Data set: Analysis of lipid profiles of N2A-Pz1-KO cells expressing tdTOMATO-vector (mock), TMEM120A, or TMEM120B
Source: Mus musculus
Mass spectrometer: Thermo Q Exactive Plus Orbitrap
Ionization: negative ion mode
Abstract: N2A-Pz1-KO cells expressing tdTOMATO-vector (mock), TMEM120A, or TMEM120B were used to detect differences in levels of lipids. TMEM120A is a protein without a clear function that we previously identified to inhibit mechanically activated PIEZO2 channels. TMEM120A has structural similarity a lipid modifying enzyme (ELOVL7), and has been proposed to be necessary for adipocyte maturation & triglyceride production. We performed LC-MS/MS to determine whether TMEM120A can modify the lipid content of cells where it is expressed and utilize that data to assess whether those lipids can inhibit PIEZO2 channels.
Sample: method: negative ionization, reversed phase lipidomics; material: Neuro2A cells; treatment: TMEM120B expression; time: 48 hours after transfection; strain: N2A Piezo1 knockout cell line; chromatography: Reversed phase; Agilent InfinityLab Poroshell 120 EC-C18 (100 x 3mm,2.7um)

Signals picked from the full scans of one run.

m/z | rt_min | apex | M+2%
381.3736 | 14.26 | 1.4e6 | 4
860.6419 | 14.27 | 6.5e5 | -
807.6335 | 14.29 | 3.8e6 | -
465.4676 | 14.29 | 4.3e5 | -
898.6570 | 14.30 | 6.2e5 | -
651.5204 | 14.31 | 2.0e6 | 11
754.5786 | 14.31 | 1.6e6 | 13
675.5221 | 14.31 | 5.3e5 | -
626.5479 | 14.31 | 4.5e5 | -
832.6452 | 14.32 | 1.6e7 | 14
623.5734 | 14.32 | 1.5e6 | 10
914.6491 | 14.32 | 7.1e5 | -
845.6788 | 14.35 | 2.4e6 | 15
780.5936 | 14.37 | 6.3e5 | -
842.6762 | 14.37 | 5.3e5 | 17
730.5764 | 14.37 | 9.9e6 | 11
646.5645 | 14.37 | 9.8e5 | 11
796.5888 | 14.37 | 7.9e5 | 16
849.6461 | 14.37 | 5.1e5 | -
858.6629 | 14.38 | 1.7e6 | -
701.5375 | 14.39 | 1.6e6 | -
871.6941 | 14.43 | 4.4e6 | -
572.4321 | 14.43 | 4.6e5 | -
395.3894 | 14.44 | 8.0e6 | -
874.6573 | 14.44 | 6.4e6 | 16
652.5885 | 14.44 | 3.4e6 | 10
677.5379 | 14.44 | 1.1e6 | 12
757.5973 | 14.44 | 1.0e6 | -
628.5441 | 14.44 | 4.6e5 | 27
868.6916 | 14.44 | 4.5e5 | -
772.5890 | 14.45 | 1.3e6 | 16
687.5795 | 14.45 | 1.2e6 | 11
756.5941 | 14.47 | 1.9e6 | -
655.5629 | 14.47 | 7.4e5 | -
421.4050 | 14.48 | 1.9e6 | -
901.6760 | 14.48 | 1.5e6 | -
627.5208 | 14.50 | 2.0e6 | 9
727.5739 | 14.50 | 4.1e5 | -
900.6726 | 14.50 | 2.7e6 | -
678.6058 | 14.52 | 2.3e6 | -
681.5802 | 14.53 | 6.2e5 | -
859.6945 | 14.53 | 6.0e5 | -
704.6210 | 14.54 | 2.9e6 | 11
798.6042 | 14.54 | 8.9e5 | 17
707.5955 | 14.54 | 5.4e5 | -
679.6091 | 14.55 | 1.0e6 | -
655.5426 | 14.55 | 7.1e5 | -
713.5948 | 14.55 | 5.6e5 | -
479.4832 | 14.55 | 5.0e5 | -
697.5441 | 14.56 | 5.2e5 | 12
629.4920 | 14.57 | 4.9e5 | -
653.5362 | 14.58 | 6.9e6 | -
491.4832 | 14.58 | 6.4e5 | -
727.5527 | 14.58 | 4.4e5 | -
656.5106 | 14.58 | 4.3e5 | -
666.6040 | 14.58 | 4.0e5 | -
834.6614 | 14.59 | 2.0e6 | 15
493.4988 | 14.59 | 1.2e6 | -
679.5535 | 14.63 | 7.4e6 | 11
703.5530 | 14.63 | 6.9e6 | 11
566.5519 | 14.63 | 7.4e5 | -
732.5932 | 14.63 | 4.9e5 | 15
860.6786 | 14.64 | 3.4e6 | -
692.6213 | 14.64 | 6.5e5 | -
651.6046 | 14.64 | 5.2e5 | -
655.5074 | 14.64 | 4.2e5 | -
758.6095 | 14.65 | 3.9e6 | 12
870.7074 | 14.65 | 1.3e6 | 14
873.7099 | 14.66 | 4.5e6 | 16
1027.6043 | 14.66 | 9.5e5 | -
729.5683 | 14.68 | 6.1e5 | -
596.5629 | 14.68 | 5.5e5 | 52
596.5815 | 14.69 | 1.8e6 | 4
1028.6077 | 14.69 | 5.2e5 | -
886.6936 | 14.69 | 4.7e5 | -
595.5782 | 14.71 | 4.8e6 | -
784.6250 | 14.71 | 6.7e5 | 16
529.4623 | 14.73 | 7.6e6 | 8
681.6249 | 14.73 | 2.6e6 | 5
656.5754 | 14.73 | 6.9e5 | -
902.6884 | 14.74 | 2.9e6 | -
680.6215 | 14.75 | 5.5e6 | -
928.7035 | 14.76 | 1.7e6 | -
715.6104 | 14.76 | 1.4e6 | 16
903.6918 | 14.77 | 1.6e6 | -
683.5959 | 14.78 | 1.6e6 | 9
800.6197 | 14.78 | 9.2e5 | 16
706.6367 | 14.79 | 1.2e7 | 13
768.6538 | 14.79 | 6.4e5 | -
826.6349 | 14.79 | 4.0e5 | -
709.6110 | 14.80 | 2.2e6 | 14
655.5520 | 14.80 | 2.0e6 | 11
682.5925 | 14.80 | 1.2e6 | -
705.5690 | 14.81 | 3.5e6 | 12
850.6368 | 14.81 | 7.2e5 | 16
424.4240 | 14.81 | 6.0e5 | -
449.4363 | 14.83 | 2.1e6 | 6
527.4467 | 14.83 | 2.0e6 | -
423.4207 | 14.83 | 1.9e6 | -
681.5692 | 14.86 | 6.4e6 | 12
